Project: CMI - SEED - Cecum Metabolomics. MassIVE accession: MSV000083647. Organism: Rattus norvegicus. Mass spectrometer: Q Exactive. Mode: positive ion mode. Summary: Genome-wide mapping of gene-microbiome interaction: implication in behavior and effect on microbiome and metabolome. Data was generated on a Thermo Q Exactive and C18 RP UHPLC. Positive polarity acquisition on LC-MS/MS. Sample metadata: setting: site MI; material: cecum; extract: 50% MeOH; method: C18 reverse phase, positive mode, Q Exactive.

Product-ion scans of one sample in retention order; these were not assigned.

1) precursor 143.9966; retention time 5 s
84.960  999
122.019  414
120.023  388
102.970  180
97.008  120
121.966  87
102.948  87
83.930  67
126.955  29
119.951  28
120.965  24
125.964  24
84.938  22
101.002  18

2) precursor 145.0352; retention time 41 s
122.019  999
84.960  204
121.966  111
97.008  78
72.081  34
103.054  27
87.044  25
60.987  19
60.081  18
102.970  17
116.966  16
65.945  12

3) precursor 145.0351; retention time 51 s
122.019  999
118.065  423
84.960  169
121.966  94
97.008  59
104.009  25
62.930  20
78.997  19
102.971  19
72.081  17
85.963  17
60.987  15
50.044  14

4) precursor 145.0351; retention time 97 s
122.019  999
84.960  220
121.966  94
97.007  73
145.035  25
104.008  20
102.970  18
126.955  18
120.981  15
78.997  13
68.933  12

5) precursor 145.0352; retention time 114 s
122.019  999
84.960  167
121.966  108
97.007  70
104.009  17
126.955  14
120.024  14
78.997  13
102.970  12
56.965  12
73.974  11

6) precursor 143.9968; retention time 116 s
84.960  999
120.023  554
122.019  517
97.008  165
102.970  161
121.966  77
120.981  56
102.013  47
78.997  46
120.965  20
56.965  17
102.948  15
71.952  12
95.040  11

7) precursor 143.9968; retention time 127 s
84.960  999
120.023  571
122.019  557
102.970  189
97.008  167
121.966  118
102.013  89
78.997  35
120.981  31
62.929  22
60.958  16

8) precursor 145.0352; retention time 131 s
122.019  999
84.960  211
121.966  181
97.008  101
104.009  30
78.997  27
102.970  21
62.929  20
103.956  18
71.105  13
65.059  12
61.068  12

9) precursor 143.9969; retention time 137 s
84.960  999
120.023  735
122.019  696
97.007  212
102.970  184
121.966  167
120.980  79
78.997  29
102.013  24
121.027  21
60.987  21
119.951  16

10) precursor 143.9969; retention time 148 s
84.960  999
120.023  829
122.019  708
97.007  260
102.970  209
121.966  196
102.013  67
78.997  62
62.929  25
56.965  25
103.054  22
120.981  20
120.965  18
60.958  18

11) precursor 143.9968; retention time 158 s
84.960  999
122.019  791
120.023  642
121.966  226
97.007  219
102.970  109
78.997  43
62.929  35
102.013  28
104.009  18
60.987  17
61.016  17
120.981  16

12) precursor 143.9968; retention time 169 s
84.960  999
122.019  925
120.023  915
97.007  312
121.966  260
102.970  190
102.013  100
120.981  75
78.997  40
104.008  31
60.958  31
60.987  25
62.929  22
120.965  19

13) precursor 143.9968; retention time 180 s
84.960  999
122.019  877
120.023  805
121.966  344
97.007  282
102.970  135
102.013  99
78.997  82
62.929  74
60.958  25
121.027  22
104.009  21
120.980  20
56.965  18

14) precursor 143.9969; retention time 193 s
122.019  999
84.960  970
120.023  770
121.966  396
97.008  266
102.970  151
117.070  74
102.013  40
62.929  40
78.997  35
121.027  32
120.980  30
104.009  27
60.987  25

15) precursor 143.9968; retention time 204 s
122.019  999
84.960  942
120.023  818
121.966  372
97.008  274
102.970  120
102.013  80
62.929  50
60.958  41
103.956  34
79.018  34
120.981  32
78.997  24
134.013  22

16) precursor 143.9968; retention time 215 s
122.019  999
84.960  946
120.023  683
121.966  422
97.008  223
102.970  145
103.956  103
62.929  75
120.965  45
78.997  37
102.013  33
60.987  29
60.958  28
79.018  24

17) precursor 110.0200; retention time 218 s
87.004  999
77.999  161
67.055  110
96.009  98
72.937  54
69.934  40
68.995  36

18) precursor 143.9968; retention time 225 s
122.019  999
84.960  758
120.023  715
121.966  346
97.007  240
102.970  112
62.929  74
78.997  63
60.958  61
102.013  60
79.018  40
60.987  29
103.955  28
120.981  24

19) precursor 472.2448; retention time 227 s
180.102  999
303.170  223
347.160  116
356.807  53
256.158  49
165.927  46
188.779  44
54.039  42

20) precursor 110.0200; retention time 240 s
87.004  999
67.055  183
77.999  132
96.009  69
69.045  33
63.078  24

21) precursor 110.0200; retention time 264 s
87.004  999
67.055  138
96.010  98
77.999  97
69.045  32
55.055  28
81.070  28
90.948  24
68.058  21

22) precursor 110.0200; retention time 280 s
87.004  999
67.054  161
77.999  158
96.009  126
81.070  33
86.007  26
90.948  21
69.045  18
72.938  18
55.055  15
88.005  13
68.050  12
82.893  12
68.044  12

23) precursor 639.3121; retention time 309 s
224.066  999
335.134  471
212.066  330
347.134  245
337.150  173
313.150  84
315.166  65
563.924  42
210.049  41
354.230  41
353.139  41
540.107  40
207.911  39
278.906  38

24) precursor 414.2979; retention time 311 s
414.302  999
161.134  11
133.100  10
392.946  9
172.110  9
55.911  8

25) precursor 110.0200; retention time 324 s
87.004  999
77.999  141
67.055  135
96.009  119
72.938  35
81.070  35
69.045  13
90.948  12
88.004  11
86.006  11

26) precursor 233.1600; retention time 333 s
148.113  999
174.128  973
190.159  256
185.026  249
94.881  199

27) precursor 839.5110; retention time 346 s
411.197  999
429.208  666
409.181  184
412.202  76
427.192  72
91.913  64
263.842  47
668.285  45
410.190  43
558.044  42
128.966  39
195.995  35
261.269  34

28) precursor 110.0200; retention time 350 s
87.004  999
96.009  109
77.999  98
67.054  42
72.937  39
90.948  29
86.006  24
88.004  19
69.045  18

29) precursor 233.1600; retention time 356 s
148.112  999
174.128  839
162.128  229

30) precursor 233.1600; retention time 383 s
174.128  999
148.112  701

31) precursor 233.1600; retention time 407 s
174.128  999
148.112  626
146.131  152
67.054  132

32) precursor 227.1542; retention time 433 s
227.154  999
90.977  314
77.673  63
97.874  60
59.161  53
55.329  49
51.583  49
59.158  43

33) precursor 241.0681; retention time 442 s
73.743  999
86.285  846
65.644  750
66.609  725
56.347  705
58.271  667
59.092  652

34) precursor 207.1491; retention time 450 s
115.964  999
207.149  920
84.960  448
133.974  296
148.112  233
143.997  123
149.060  63
125.986  59
165.991  58
184.002  50
102.970  39
156.991  39
80.948  36
162.128  34

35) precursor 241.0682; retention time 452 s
58.022  999
56.969  895

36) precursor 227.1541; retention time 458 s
227.154  999
90.976  293

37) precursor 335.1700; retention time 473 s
335.166  999
333.151  300
72.937  34
241.224  34
52.081  34
213.989  31
242.300  31
175.987  30
66.056  30
110.122  28
51.048  23

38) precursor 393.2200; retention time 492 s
329.177  999
309.151  311
347.186  285
311.168  210
327.162  162
307.135  153
330.180  59
145.874  39
225.843  38
72.937  38
272.849  38
162.044  33
60.031  32
158.907  31

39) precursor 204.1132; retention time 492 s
113.964  999
131.974  341
72.937  88
154.990  65
162.128  51
112.967  35
148.112  29
90.948  24
134.096  17

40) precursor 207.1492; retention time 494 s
115.964  999
207.149  671
133.975  276
148.112  170
184.001  81
84.960  60
165.990  58
122.096  38
116.972  38
162.129  28
106.065  26
190.097  26
149.060  26
150.128  23

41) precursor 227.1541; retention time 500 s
227.154  999
90.977  230
102.594  45
114.596  40
129.176  40

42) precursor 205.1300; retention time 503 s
113.964  999
131.974  375
72.937  94
154.990  79
162.128  66
205.133  65
148.112  29
90.948  27
134.096  25
114.966  20
71.930  14

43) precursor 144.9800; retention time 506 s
121.966  999
62.929  213
103.955  133
144.982  42
120.965  20
60.045  14

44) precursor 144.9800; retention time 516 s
121.966  999
62.929  208
103.956  140
144.982  35
122.969  16
120.964  15

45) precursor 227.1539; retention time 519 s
227.154  999
90.976  481

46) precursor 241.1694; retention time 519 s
241.169  999
101.998  50

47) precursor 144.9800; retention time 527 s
121.966  999
62.929  185
103.955  143
144.982  38
120.965  19

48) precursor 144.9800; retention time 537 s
121.966  999
62.929  183
103.955  135
144.982  34
120.964  23

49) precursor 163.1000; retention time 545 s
163.098  999
113.964  999
131.974  359
72.937  320
90.948  83
122.071  57
105.033  34
147.091  33
123.079  33
122.096  31
146.071  29
136.086  26
82.029  25
125.960  21

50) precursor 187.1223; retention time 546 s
187.123  999
122.964  125
88.022  104
145.980  43
83.086  19
60.919  8

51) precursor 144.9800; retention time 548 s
121.966  999
62.929  194
103.955  127
144.982  48
120.965  28

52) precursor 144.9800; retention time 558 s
121.966  999
62.929  243
103.955  158
144.982  38
120.965  23

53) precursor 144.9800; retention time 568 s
121.966  999
62.929  206
103.955  150
144.982  37
120.965  26

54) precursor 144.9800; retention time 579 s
121.966  999
62.929  188
103.955  132
120.965  60
144.982  35
122.964  15

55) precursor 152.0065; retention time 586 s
88.004  999
97.009  572
115.964  287
100.014  269
89.002  151

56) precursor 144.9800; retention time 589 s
121.966  999
62.929  208
103.955  138
120.965  38
144.982  33

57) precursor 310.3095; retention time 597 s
310.308  999
246.976  504
264.988  216
142.955  208
160.965  81
246.954  69
245.984  65
140.959  50
159.015  48
78.098  41
57.907  38

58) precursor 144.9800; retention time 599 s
121.966  999
62.929  182
103.956  114
144.982  36
120.965  11

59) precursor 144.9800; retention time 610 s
121.966  999
62.929  219
103.955  135
144.982  25
120.965  15
80.940  11

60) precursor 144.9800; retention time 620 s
121.966  999
62.929  194
103.955  129
144.982  23
120.965  22

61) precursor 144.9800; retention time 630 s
121.966  999
62.929  195
103.955  129
144.983  44
120.965  22

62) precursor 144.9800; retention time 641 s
121.966  999
62.929  195
103.955  123
144.982  26
120.965  14

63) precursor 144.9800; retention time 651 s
121.966  999
62.929  199
103.956  159
144.983  31

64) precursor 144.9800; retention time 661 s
121.966  999
62.929  227
103.955  145
144.982  62
120.964  20

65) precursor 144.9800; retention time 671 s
121.966  999
62.929  253
103.956  183
144.982  28

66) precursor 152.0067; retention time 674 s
88.004  999
97.009  296
92.959  148
57.997  108

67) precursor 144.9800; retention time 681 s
121.966  999
62.929  172
103.956  121
144.982  18

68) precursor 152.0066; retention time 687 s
88.004  999
115.964  255
97.009  245
75.962  112

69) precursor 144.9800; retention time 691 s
121.966  999
62.929  164
103.955  134
120.965  25
144.982  25
96.031  16
109.908  16

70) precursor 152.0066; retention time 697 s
88.004  999
97.010  366
115.964  143
101.895  87

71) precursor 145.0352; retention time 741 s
122.019  999
121.966  216
84.960  109
97.008  80
126.956  41
62.929  37
104.009  33
103.956  31
78.997  21
145.035  13
102.970  10
